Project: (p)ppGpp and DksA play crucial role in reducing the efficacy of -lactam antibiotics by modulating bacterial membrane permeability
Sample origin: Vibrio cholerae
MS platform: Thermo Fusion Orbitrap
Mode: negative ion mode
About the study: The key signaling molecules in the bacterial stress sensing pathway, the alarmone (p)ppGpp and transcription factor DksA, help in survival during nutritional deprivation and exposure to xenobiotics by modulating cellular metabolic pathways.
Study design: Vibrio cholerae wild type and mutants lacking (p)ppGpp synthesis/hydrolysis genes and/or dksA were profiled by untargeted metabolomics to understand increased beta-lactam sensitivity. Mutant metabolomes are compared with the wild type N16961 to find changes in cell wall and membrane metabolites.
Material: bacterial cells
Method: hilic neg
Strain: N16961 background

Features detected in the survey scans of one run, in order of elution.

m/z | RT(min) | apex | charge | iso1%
146.0458 | 3.63 | 6.0e3 | - | -
418.1231 | 3.65 | 2.8e4 | - | -
631.0691 | 3.65 | 2.4e4 | - | -
879.1443 | 3.65 | 1.8e4 | 1 | 33
760.1369 | 3.65 | 9.0e3 | - | -
836.0670 | 3.65 | 8.9e3 | - | -
796.1132 | 3.65 | 7.7e3 | - | -
282.0847 | 3.65 | 6.7e3 | - | -
366.0476 | 3.65 | 5.6e3 | - | -
427.9152 | 3.65 | 5.5e3 | - | -
216.0514 | 3.68 | 5.5e4 | 1 | 12
456.0790 | 3.68 | 3.5e4 | - | -
834.0695 | 3.68 | 1.1e4 | - | -
724.1597 | 3.68 | 8.9e3 | - | -
540.0405 | 3.68 | 8.2e3 | - | -
124.0402 | 3.68 | 6.3e3 | - | -
172.0614 | 3.68 | 5.5e3 | - | -
133.0154 | 3.71 | 6.0e4 | - | -
187.0976 | 3.71 | 2.4e4 | - | -
492.0557 | 3.71 | 1.7e4 | - | -
530.0117 | 3.71 | 1.4e4 | - | -
532.0087 | 3.71 | 8.3e3 | - | -
302.1722 | 3.71 | 7.0e3 | - | -
265.0586 | 3.71 | 6.9e3 | - | -
514.0377 | 3.71 | 5.9e3 | - | -
565.9883 | 3.74 | 3.0e4 | - | -
567.9854 | 3.74 | 2.2e4 | - | -
603.9621 | 3.74 | 1.7e4 | - | -
528.0325 | 3.74 | 1.7e4 | - | -
601.9651 | 3.74 | 1.5e4 | - | -
159.0298 | 3.74 | 1.4e4 | - | -
372.0985 | 3.74 | 1.4e4 | - | -
715.8509 | 3.74 | 1.2e4 | - | -
530.0293 | 3.74 | 1.0e4 | - | -
605.9415 | 3.74 | 7.5e3 | - | -
603.9445 | 3.74 | 7.1e3 | - | -
605.9594 | 3.74 | 6.8e3 | - | -
550.0142 | 3.74 | 6.5e3 | - | -
569.9832 | 3.74 | 6.2e3 | - | -
136.9967 | 3.74 | 6.0e3 | - | -
348.0540 | 3.77 | 5.9e4 | 1 | 13
131.0348 | 3.77 | 2.0e4 | - | -
312.0775 | 3.77 | 1.6e4 | - | -
564.8014 | 3.77 | 1.4e4 | - | -
641.9180 | 3.77 | 9.7e3 | - | -
562.8039 | 3.77 | 9.7e3 | - | -
358.0828 | 3.77 | 8.8e3 | - | -
298.1774 | 3.77 | 8.5e3 | - | -
218.0296 | 3.77 | 8.4e3 | - | -
639.9207 | 3.77 | 8.1e3 | - | -
321.9045 | 3.77 | 7.7e3 | - | -
331.1625 | 3.77 | 7.2e3 | - | -
93.0344 | 3.77 | 6.2e3 | - | -
261.8928 | 3.77 | 5.4e3 | - | -
223.9748 | 3.80 | 4.7e4 | - | -
234.0036 | 3.80 | 3.0e4 | - | -
237.0916 | 3.80 | 2.7e4 | - | -
248.0193 | 3.80 | 2.1e4 | - | -
385.1004 | 3.80 | 2.0e4 | - | -
307.9362 | 3.80 | 1.6e4 | - | -
161.0454 | 3.80 | 1.4e4 | - | -
423.0562 | 3.80 | 1.1e4 | - | -
122.0327 | 3.80 | 8.7e3 | - | -
309.9336 | 3.80 | 6.8e3 | - | -
232.0453 | 3.80 | 6.1e3 | - | -
229.0485 | 3.80 | 5.8e3 | - | -
177.0040 | 3.80 | 5.6e3 | - | -
121.0391 | 3.80 | 5.3e3 | - | -
332.0768 | 3.80 | 5.1e3 | - | -
371.8400 | 3.80 | 5.0e3 | - | -
335.8813 | 3.83 | 5.4e4 | - | -
333.8842 | 3.83 | 4.9e4 | - | -
136.8919 | 3.83 | 4.7e4 | - | -
297.9074 | 3.83 | 3.9e4 | - | -
296.1002 | 3.83 | 3.4e4 | - | -
299.9046 | 3.83 | 3.0e4 | - | -
317.9102 | 3.83 | 2.4e4 | - | -
188.0158 | 3.83 | 2.4e4 | - | -
319.9073 | 3.83 | 2.3e4 | - | -
208.0008 | 3.83 | 1.3e4 | - | -
317.9650 | 3.83 | 1.1e4 | - | -
560.8634 | 3.83 | 1.1e4 | - | -
283.9306 | 3.83 | 7.2e3 | - | -
373.8372 | 3.83 | 6.1e3 | - | -
107.0361 | 3.83 | 5.8e3 | - | -
113.0606 | 3.83 | 5.7e3 | - | -
151.0389 | 3.86 | 2.2e4 | - | -
337.8785 | 3.86 | 2.1e4 | - | -
259.9515 | 3.86 | 1.9e4 | - | -
243.9775 | 3.86 | 1.3e4 | - | -
261.9486 | 3.86 | 1.3e4 | - | -
304.0634 | 3.86 | 1.1e4 | - | -
208.0476 | 3.86 | 1.1e4 | - | -
117.0338 | 3.86 | 9.5e3 | - | -
245.9746 | 3.86 | 7.7e3 | - | -
301.9021 | 3.86 | 7.5e3 | - | -
562.8607 | 3.86 | 6.0e3 | - | -
243.8813 | 3.86 | 5.5e3 | - | -
364.7937 | 3.86 | 5.3e3 | - | -
216.9446 | 3.89 | 1.9e4 | - | -
281.9335 | 3.89 | 1.1e4 | - | -
529.8199 | 3.89 | 1.0e4 | - | -
384.8904 | 3.89 | 9.5e3 | - | -
558.8661 | 3.89 | 9.0e3 | - | -
281.8551 | 3.89 | 8.1e3 | - | -
241.8843 | 3.89 | 6.5e3 | - | -
372.9884 | 3.89 | 6.5e3 | - | -
360.9033 | 3.89 | 5.2e3 | - | -
228.9079 | 3.92 | 5.0e4 | - | -
257.0281 | 3.92 | 3.9e4 | - | -
238.9367 | 3.92 | 2.9e4 | - | -
201.9969 | 3.92 | 2.7e4 | - | -
279.8581 | 3.92 | 2.4e4 | - | -
338.8172 | 3.92 | 2.0e4 | - | -
230.9051 | 3.92 | 1.7e4 | - | -
264.8846 | 3.92 | 1.7e4 | - | -
225.9718 | 3.92 | 1.6e4 | - | -
360.7992 | 3.92 | 1.4e4 | - | -
450.7058 | 3.92 | 1.2e4 | - | -
288.8638 | 3.92 | 1.1e4 | - | -
252.9524 | 3.92 | 1.1e4 | - | -
306.0248 | 3.92 | 1.1e4 | - | -
333.0231 | 3.92 | 9.9e3 | - | -
458.8230 | 3.92 | 8.6e3 | - | -
306.8353 | 3.92 | 8.4e3 | - | -
213.1861 | 3.92 | 8.4e3 | - | -
527.8223 | 3.92 | 8.0e3 | - | -
214.9964 | 3.92 | 7.5e3 | - | -
154.9750 | 3.92 | 7.5e3 | - | -
415.9343 | 3.92 | 7.3e3 | - | -
434.7318 | 3.92 | 7.0e3 | - | -
196.0476 | 3.92 | 6.9e3 | - | -
417.9135 | 3.92 | 5.2e3 | - | -
174.9779 | 3.95 | 4.3e4 | - | -
302.8405 | 3.95 | 3.9e4 | - | -
217.9709 | 3.95 | 3.2e4 | - | -
192.9488 | 3.95 | 3.0e4 | - | -
211.0014 | 3.95 | 3.0e4 | - | -
304.8378 | 3.95 | 2.6e4 | - | -
302.0664 | 3.95 | 2.2e4 | - | -
376.7731 | 3.95 | 1.9e4 | - | -
181.0479 | 3.95 | 1.8e4 | - | -
452.7030 | 3.95 | 1.6e4 | - | -
286.8665 | 3.95 | 1.6e4 | - | -
346.9346 | 3.95 | 1.5e4 | - | -
176.9750 | 3.95 | 1.4e4 | - | -
235.9186 | 3.95 | 1.3e4 | - | -
310.9580 | 3.95 | 1.2e4 | - | -
454.7003 | 3.95 | 1.2e4 | - | -
342.8117 | 3.95 | 1.2e4 | - | -
380.7678 | 3.95 | 1.0e4 | - | -
222.9627 | 3.95 | 9.2e3 | - | -
414.7471 | 3.95 | 8.8e3 | - | -
348.9138 | 3.95 | 8.8e3 | - | -
312.8694 | 3.95 | 8.0e3 | - | -
460.8207 | 3.95 | 7.7e3 | - | -
200.9807 | 3.95 | 7.4e3 | - | -
324.8405 | 3.95 | 7.2e3 | - | -
417.9315 | 3.95 | 7.1e3 | - | -
416.7445 | 3.95 | 5.6e3 | - | -
348.9318 | 3.95 | 5.6e3 | - | -
127.0399 | 3.95 | 5.0e3 | - | -
340.8144 | 3.98 | 2.2e4 | - | -
378.7704 | 3.98 | 2.1e4 | - | -
277.8610 | 3.98 | 1.9e4 | - | -
266.8818 | 3.98 | 1.2e4 | - | -
214.9600 | 3.98 | 1.0e4 | - | -
117.0347 | 3.98 | 9.4e3 | - | -
117.0043 | 3.98 | 7.8e3 | - | -
512.6587 | 3.98 | 7.8e3 | - | -
209.8535 | 3.98 | 7.3e3 | - | -
340.0222 | 3.98 | 7.1e3 | - | -
438.7263 | 3.98 | 7.0e3 | - | -
155.0461 | 3.98 | 7.0e3 | - | -
660.5244 | 3.98 | 6.7e3 | - | -
173.0567 | 4.01 | 2.0e4 | - | -
212.9338 | 4.01 | 1.4e4 | - | -
436.7289 | 4.01 | 1.2e4 | - | -
362.7964 | 4.01 | 1.1e4 | - | -
180.0162 | 4.01 | 9.0e3 | - | -
510.6616 | 4.01 | 8.9e3 | - | -
182.0319 | 4.01 | 8.3e3 | - | -
154.0369 | 4.01 | 7.4e3 | - | -
257.2399 | 4.01 | 6.6e3 | - | -
584.5942 | 4.01 | 5.4e3 | - | -
602.5660 | 4.01 | 5.3e3 | - | -
285.0844 | 4.01 | 5.3e3 | - | -
508.6644 | 4.01 | 5.3e3 | - | -
93.0092 | 4.01 | 5.0e3 | - | -
129.0920 | 4.04 | 3.1e4 | - | -
526.6356 | 4.04 | 1.3e4 | - | -
586.5921 | 4.04 | 6.9e3 | - | -
93.0456 | 4.07 | 2.2e4 | - | -
337.0903 | 4.07 | 1.6e4 | - | -
285.7834 | 4.07 | 1.0e4 | - | -
528.6328 | 4.07 | 9.7e3 | - | -
281.0556 | 4.07 | 7.6e3 | - | -
167.0209 | 4.07 | 7.5e3 | - | -
327.0948 | 4.07 | 6.8e3 | - | -
277.9922 | 4.07 | 6.0e3 | - | -
524.6385 | 4.07 | 5.6e3 | - | -
250.9732 | 4.10 | 1.7e4 | - | -
357.7188 | 4.10 | 9.2e3 | - | -
292.8378 | 4.10 | 8.2e3 | - | -
234.9992 | 4.10 | 7.7e3 | - | -
269.0548 | 4.10 | 7.2e3 | - | -
216.9078 | 4.10 | 6.2e3 | - | -
222.9782 | 4.10 | 6.0e3 | - | -
262.0183 | 4.10 | 5.0e3 | - | -
146.9658 | 4.13 | 2.2e4 | - | -
120.9276 | 4.13 | 2.1e4 | - | -
102.9567 | 4.13 | 1.9e4 | - | -
250.1451 | 4.13 | 1.8e4 | - | -
178.0370 | 4.13 | 1.1e4 | - | -
344.1829 | 4.13 | 1.1e4 | - | -
248.9734 | 4.13 | 1.1e4 | - | -
95.0249 | 4.13 | 6.3e3 | - | -
108.0215 | 4.13 | 6.0e3 | - | -
173.0042 | 4.13 | 6.0e3 | - | -
257.8193 | 4.16 | 4.3e4 | - | -
255.8222 | 4.16 | 4.0e4 | - | -
288.0839 | 4.16 | 3.4e4 | - | -
427.9175 | 4.16 | 1.8e4 | - | -
137.9178 | 4.16 | 1.6e4 | - | -
690.3805 | 4.16 | 1.6e4 | - | -
187.1088 | 4.16 | 1.4e4 | - | -
130.9573 | 4.16 | 1.2e4 | - | -
268.7932 | 4.16 | 1.1e4 | - | -
297.2437 | 4.16 | 1.0e4 | - | -
276.8249 | 4.16 | 9.4e3 | - | -
378.1673 | 4.16 | 7.4e3 | - | -
286.8537 | 4.16 | 6.7e3 | - | -
406.9495 | 4.16 | 6.5e3 | - | -
278.8222 | 4.16 | 6.5e3 | - | -
224.1657 | 4.16 | 5.9e3 | - | -
314.8851 | 4.16 | 5.9e3 | - | -
324.9138 | 4.16 | 5.9e3 | - | -
169.8771 | 4.16 | 5.7e3 | - | -
145.9496 | 4.16 | 5.4e3 | - | -
274.8666 | 4.16 | 5.2e3 | - | -
135.9208 | 4.19 | 4.5e4 | - | -
119.9468 | 4.19 | 3.3e4 | - | -
259.8163 | 4.19 | 1.7e4 | - | -
425.9204 | 4.19 | 1.6e4 | - | -
121.9439 | 4.19 | 1.5e4 | - | -
290.8406 | 4.19 | 1.4e4 | - | -
162.9398 | 4.19 | 1.3e4 | - | -
258.9548 | 4.19 | 1.2e4 | - | -
306.0581 | 4.19 | 1.1e4 | - | -
305.0741 | 4.19 | 9.1e3 | - | -
429.9149 | 4.19 | 9.0e3 | - | -
391.0212 | 4.19 | 8.6e3 | - | -
164.8394 | 4.19 | 8.2e3 | - | -
351.9877 | 4.19 | 7.9e3 | - | -
180.0526 | 4.19 | 7.6e3 | - | -
156.0665 | 4.19 | 7.4e3 | - | -
984.1133 | 4.19 | 7.1e3 | - | -
651.7125 | 4.19 | 6.4e3 | - | -
302.8668 | 4.19 | 6.0e3 | - | -
501.8501 | 4.19 | 5.9e3 | - | -
583.5110 | 4.19 | 5.4e3 | - | -
414.8505 | 4.19 | 5.1e3 | - | -
302.0995 | 4.22 | 3.5e4 | 1 | 18
372.2142 | 4.22 | 1.9e4 | - | -
151.0611 | 4.22 | 1.3e4 | - | -
115.9206 | 4.22 | 1.1e4 | - | -
628.4277 | 4.22 | 1.0e4 | - | -
357.2146 | 4.22 | 7.7e3 | - | -
507.5813 | 4.22 | 7.4e3 | - | -
343.1989 | 4.22 | 7.1e3 | - | -
187.0472 | 4.22 | 6.9e3 | - | -
212.0751 | 4.22 | 6.5e3 | - | -
92.0252 | 4.22 | 6.4e3 | - | -
552.4976 | 4.22 | 5.8e3 | - | -
144.0664 | 4.22 | 5.1e3 | - | -
109.0406 | 4.25 | 1.5e4 | - | -
74.0245 | 4.25 | 1.4e4 | - | -
616.4479 | 4.25 | 1.2e4 | - | -
417.1014 | 4.25 | 1.1e4 | - | -
266.7961 | 4.25 | 9.9e3 | - | -
485.2732 | 4.25 | 8.0e3 | - | -
342.7259 | 4.25 | 7.6e3 | - | -
187.0378 | 4.25 | 6.5e3 | - | -
450.6115 | 4.25 | 5.0e3 | - | -
240.9523 | 4.25 | 5.0e3 | - | -
320.7174 | 4.28 | 1.3e4 | - | -
300.8693 | 4.28 | 1.3e4 | - | -
153.0304 | 4.28 | 1.3e4 | - | -
367.1361 | 4.28 | 7.0e3 | - | -
232.0592 | 4.28 | 6.7e3 | - | -
72.0089 | 4.28 | 6.5e3 | - | -
407.1574 | 4.28 | 6.4e3 | - | -
670.4130 | 4.28 | 6.1e3 | - | -
189.9969 | 4.28 | 5.7e3 | - | -
120.9287 | 4.28 | 5.1e3 | - | -
282.2521 | 4.30 | 1.1e4 | - | -
163.0400 | 4.30 | 9.5e3 | - | -
361.7133 | 4.30 | 7.8e3 | - | -
388.6584 | 4.30 | 7.4e3 | - | -
366.7704 | 4.30 | 5.6e3 | - | -
464.5879 | 4.33 | 1.8e4 | - | -
178.9518 | 4.33 | 1.3e4 | - | -
359.1252 | 4.33 | 9.8e3 | - | -
612.4536 | 4.33 | 8.9e3 | - | -
686.3864 | 4.33 | 8.0e3 | - | -
672.4099 | 4.33 | 7.7e3 | - | -
104.9537 | 4.33 | 6.9e3 | - | -
374.8018 | 4.33 | 5.5e3 | - | -
280.8117 | 4.33 | 5.4e3 | - | -
567.5370 | 4.33 | 5.2e3 | - | -
238.0044 | 4.36 | 4.4e4 | 1 | 13
248.0332 | 4.36 | 3.1e4 | - | -
165.0225 | 4.36 | 2.7e4 | - | -
398.1306 | 4.36 | 2.0e4 | - | -
162.9779 | 4.36 | 8.7e3 | - | -
221.0668 | 4.36 | 7.7e3 | - | -
283.7862 | 4.36 | 7.6e3 | - | -
600.4743 | 4.36 | 5.7e3 | - | -
78.9187 | 4.36 | 5.1e3 | - | -
356.7415 | 4.36 | 5.0e3 | - | -
630.4248 | 4.39 | 1.4e4 | - | -
708.3521 | 4.39 | 1.2e4 | - | -
127.0147 | 4.39 | 8.2e3 | - | -
509.5786 | 4.39 | 6.7e3 | - | -
480.5622 | 4.42 | 2.9e4 | - | -
692.3779 | 4.42 | 1.3e4 | - | -
988.1082 | 4.42 | 1.0e4 | - | -
478.5651 | 4.42 | 1.0e4 | - | -
486.5541 | 4.42 | 9.3e3 | - | -
524.5443 | 4.42 | 7.8e3 | - | -
766.3107 | 4.42 | 7.6e3 | - | -
702.3601 | 4.42 | 7.5e3 | - | -
762.3164 | 4.42 | 7.3e3 | - | -
343.7420 | 4.42 | 6.6e3 | - | -
314.7310 | 4.42 | 6.4e3 | - | -
415.2201 | 4.42 | 6.2e3 | - | -
316.9950 | 4.42 | 6.0e3 | - | -
970.1370 | 4.42 | 5.4e3 | - | -
416.8476 | 4.42 | 5.0e3 | - | -
466.5852 | 4.45 | 1.8e4 | - | -
392.6527 | 4.45 | 1.5e4 | - | -
188.0460 | 4.45 | 1.4e4 | - | -
538.5208 | 4.45 | 1.3e4 | - | -
244.7875 | 4.45 | 1.3e4 | - | -
986.1111 | 4.45 | 8.3e3 | - | -
333.1224 | 4.45 | 7.3e3 | - | -
972.1345 | 4.45 | 7.2e3 | - | -
618.4454 | 4.45 | 7.1e3 | - | -
352.9452 | 4.45 | 5.8e3 | - | -
293.0031 | 4.45 | 5.6e3 | - | -
326.1095 | 4.48 | 4.6e4 | - | -
204.0199 | 4.48 | 4.6e4 | - | -
318.7202 | 4.48 | 3.1e4 | - | -
338.1095 | 4.48 | 2.4e4 | - | -
206.0169 | 4.48 | 2.1e4 | - | -
240.0015 | 4.48 | 1.5e4 | - | -
468.5826 | 4.48 | 1.4e4 | - | -
222.0304 | 4.48 | 1.3e4 | - | -
359.7160 | 4.48 | 1.2e4 | - | -
212.0905 | 4.48 | 9.4e3 | - | -
166.0783 | 4.48 | 7.3e3 | - | -
114.9339 | 4.48 | 6.5e3 | - | -
403.9246 | 4.48 | 6.4e3 | - | -
148.0484 | 4.48 | 6.3e3 | - | -
598.4771 | 4.48 | 5.7e3 | - | -
349.1254 | 4.51 | 6.0e4 | 1 | 23
214.0488 | 4.51 | 4.6e4 | - | -
262.0489 | 4.51 | 3.4e4 | 1 | 19
201.9679 | 4.51 | 3.2e4 | - | -
144.0453 | 4.51 | 1.5e4 | - | -
185.9939 | 4.51 | 1.4e4 | - | -
132.0300 | 4.51 | 1.2e4 | - | -
198.0748 | 4.51 | 9.6e3 | - | -
203.9649 | 4.51 | 9.5e3 | - | -
560.4865 | 4.51 | 9.2e3 | - | -
338.0187 | 4.51 | 8.9e3 | - | -
275.9007 | 4.51 | 8.3e3 | - | -
277.0153 | 4.51 | 7.6e3 | - | -
329.9921 | 4.51 | 6.8e3 | - | -
165.0686 | 4.51 | 6.8e3 | - | -
348.9254 | 4.51 | 6.2e3 | - | -
130.0687 | 4.51 | 6.2e3 | - | -
182.0571 | 4.51 | 5.9e3 | - | -
466.0121 | 4.54 | 1.2e4 | - | -
308.0989 | 4.54 | 1.1e4 | - | -
246.0732 | 4.54 | 1.1e4 | - | -
336.0951 | 4.54 | 9.7e3 | - | -
300.0857 | 4.54 | 6.7e3 | - | -
102.0276 | 4.54 | 5.9e3 | - | -
230.0626 | 4.54 | 5.1e3 | - | -
94.9249 | 4.57 | 6.0e4 | - | -
330.6999 | 4.57 | 5.1e4 | - | -
260.7615 | 4.57 | 4.8e4 | - | -
184.8314 | 4.57 | 4.5e4 | - | -
316.7230 | 4.57 | 4.5e4 | - | -
182.8345 | 4.57 | 4.4e4 | - | -
217.1194 | 4.57 | 4.2e4 | - | -
112.8959 | 4.57 | 4.2e4 | - | -
482.5594 | 4.57 | 3.6e4 | - | -
408.6268 | 4.57 | 3.5e4 | - | -
